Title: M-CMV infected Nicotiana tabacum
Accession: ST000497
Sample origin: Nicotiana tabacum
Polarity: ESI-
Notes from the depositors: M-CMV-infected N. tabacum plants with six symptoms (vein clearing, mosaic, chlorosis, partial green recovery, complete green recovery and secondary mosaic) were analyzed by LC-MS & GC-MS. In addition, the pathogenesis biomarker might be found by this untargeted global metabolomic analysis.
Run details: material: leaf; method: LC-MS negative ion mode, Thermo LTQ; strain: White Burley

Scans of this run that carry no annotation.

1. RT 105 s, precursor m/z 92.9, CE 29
Ion m/z	int
91.9	0.12
92.8	1.00

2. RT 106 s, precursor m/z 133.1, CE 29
Ion m/z	int
115.0	0.01
133.0	1.00

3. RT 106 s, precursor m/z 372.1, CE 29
Ion m/z	int
121.7	0.01
230.9	0.01
249.0	1.00
250.0	0.07

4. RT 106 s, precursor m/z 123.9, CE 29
Ion m/z	int
59.7	0.03
61.7	1.00
79.2	0.25
79.9	0.56
90.9	0.01
91.8	0.02
92.9	0.01
103.9	0.03
104.9	0.08
105.9	0.01
123.8	0.22

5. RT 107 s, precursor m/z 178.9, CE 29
Ion m/z	int
86.8	0.07
88.6	0.39
101.0	0.04
106.3	0.07
113.0	0.09
116.8	0.08
118.9	0.42
124.9	0.06
130.9	0.17
132.9	0.11
134.0	0.10
134.6	0.71
135.8	0.03
142.9	0.50
148.0	0.04
149.0	0.12
150.1	0.06
151.0	0.04
158.8	0.09
160.2	0.06
160.9	1.00
179.1	0.05

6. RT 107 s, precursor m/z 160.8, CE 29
Ion m/z	int
58.9	0.04
70.7	0.01
72.8	0.06
82.6	0.03
88.8	0.04
96.9	0.04
98.8	0.02
100.9	0.17
102.7	0.02
112.9	0.08
115.0	0.03
115.9	0.02
116.8	1.00
128.4	0.01
130.2	0.02
130.9	0.14
131.9	0.01
132.8	0.12
142.1	0.01
143.0	0.07
147.0	0.01
160.9	0.08

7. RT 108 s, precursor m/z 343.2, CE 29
Ion m/z	int
107.9	0.02
108.8	0.01
121.9	0.01
122.9	0.04
128.8	0.04
136.8	0.01
149.0	0.05
150.0	0.02
164.9	0.06
165.8	0.18
166.9	0.02
180.9	1.00
182.0	0.07
193.0	0.01
223.0	0.01
234.9	0.05
307.2	0.01
326.1	0.02
328.2	0.41
329.2	0.07

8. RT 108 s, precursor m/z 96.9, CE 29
Ion m/z	int
52.7	0.03
96.7	1.00

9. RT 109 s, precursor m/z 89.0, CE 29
Ion m/z	int
58.9	0.01
71.0	0.01
74.8	0.01
75.9	0.01
88.7	1.00

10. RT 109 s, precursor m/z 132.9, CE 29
Ion m/z	int
114.9	0.02
132.9	1.00

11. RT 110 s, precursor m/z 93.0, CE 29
Ion m/z	int
73.1	0.01
92.8	1.00

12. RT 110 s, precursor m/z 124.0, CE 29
Ion m/z	int
61.7	1.00
78.0	0.02
79.5	0.93
91.9	0.02
92.8	0.02
94.8	0.01
103.8	0.05
104.9	0.10
105.9	0.03
123.8	0.30

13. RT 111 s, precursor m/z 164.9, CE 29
Ion m/z	int
60.8	0.11
73.8	0.23
74.7	0.18
75.7	0.10
93.0	0.09
100.8	0.26
101.8	0.94
102.8	0.14
115.9	0.12
118.9	0.14
119.8	0.15
120.8	0.36
131.8	0.11
133.0	0.24
136.1	0.32
136.9	1.00
145.9	0.10
146.9	0.42
148.2	0.12
148.9	0.56
149.9	0.12
164.9	0.26

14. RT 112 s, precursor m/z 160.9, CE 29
Ion m/z	int
58.7	0.02
70.7	0.01
72.8	0.07
82.8	0.03
84.8	0.02
86.9	0.01
88.9	0.04
96.9	0.04
98.8	0.01
100.8	0.19
102.9	0.02
112.8	0.07
113.9	0.01
114.8	0.02
116.6	1.00
118.0	0.02
128.9	0.01
130.7	0.19
132.7	0.15
141.9	0.01
142.8	0.07
160.8	0.10

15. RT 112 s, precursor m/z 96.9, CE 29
Ion m/z	int
52.8	0.03
96.7	1.00

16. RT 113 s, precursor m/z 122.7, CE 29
Ion m/z	int
58.8	0.03
59.8	0.07
77.7	0.08
104.9	0.03
122.8	1.00

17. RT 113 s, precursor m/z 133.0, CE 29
Ion m/z	int
115.0	0.02
132.9	1.00

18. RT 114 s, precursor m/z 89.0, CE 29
Ion m/z	int
87.9	0.29
88.8	1.00

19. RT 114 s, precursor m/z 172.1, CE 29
Ion m/z	int
72.8	0.02
153.1	0.36
154.0	0.53
172.0	1.00

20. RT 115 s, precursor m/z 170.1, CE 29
Ion m/z	int
71.7	0.04
152.0	0.46
153.0	1.00
154.0	0.05
170.0	0.26

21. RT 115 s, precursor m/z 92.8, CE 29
Ion m/z	int
73.9	0.01
92.8	1.00

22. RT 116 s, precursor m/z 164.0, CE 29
Ion m/z	int
71.7	0.02
146.9	0.55
163.9	1.00

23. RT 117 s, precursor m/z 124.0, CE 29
Ion m/z	int
61.7	1.00
77.9	0.01
79.1	0.19
79.8	0.53
91.7	0.04
92.9	0.03
103.9	0.03
104.9	0.09
105.8	0.02
123.9	0.25

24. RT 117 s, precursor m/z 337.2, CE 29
Ion m/z	int
162.9	0.08
172.9	0.01
191.0	1.00
192.0	0.02
249.0	0.02

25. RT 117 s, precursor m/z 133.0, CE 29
Ion m/z	int
114.9	0.02
132.9	1.00

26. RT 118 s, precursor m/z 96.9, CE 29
Ion m/z	int
52.8	0.02
96.7	1.00

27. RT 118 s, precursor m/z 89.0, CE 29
Ion m/z	int
87.7	0.24
88.8	1.00

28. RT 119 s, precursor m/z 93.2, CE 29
Ion m/z	int
60.8	1.00

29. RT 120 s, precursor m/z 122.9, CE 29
Ion m/z	int
59.8	0.03
77.8	0.04
79.8	0.02
94.0	0.02
103.6	0.02
104.8	0.10
108.0	0.02
122.8	1.00

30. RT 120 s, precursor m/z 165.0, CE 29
Ion m/z	int
71.8	0.03
73.9	0.04
74.8	0.02
75.9	0.01
86.8	0.01
92.9	0.02
100.7	0.02
101.8	0.09
102.9	0.02
117.9	0.01
120.8	0.04
131.8	0.01
133.0	0.04
136.0	0.04
136.9	0.15
146.8	1.00
147.9	0.09
148.8	0.09
149.7	0.01
150.9	0.15
164.9	0.08
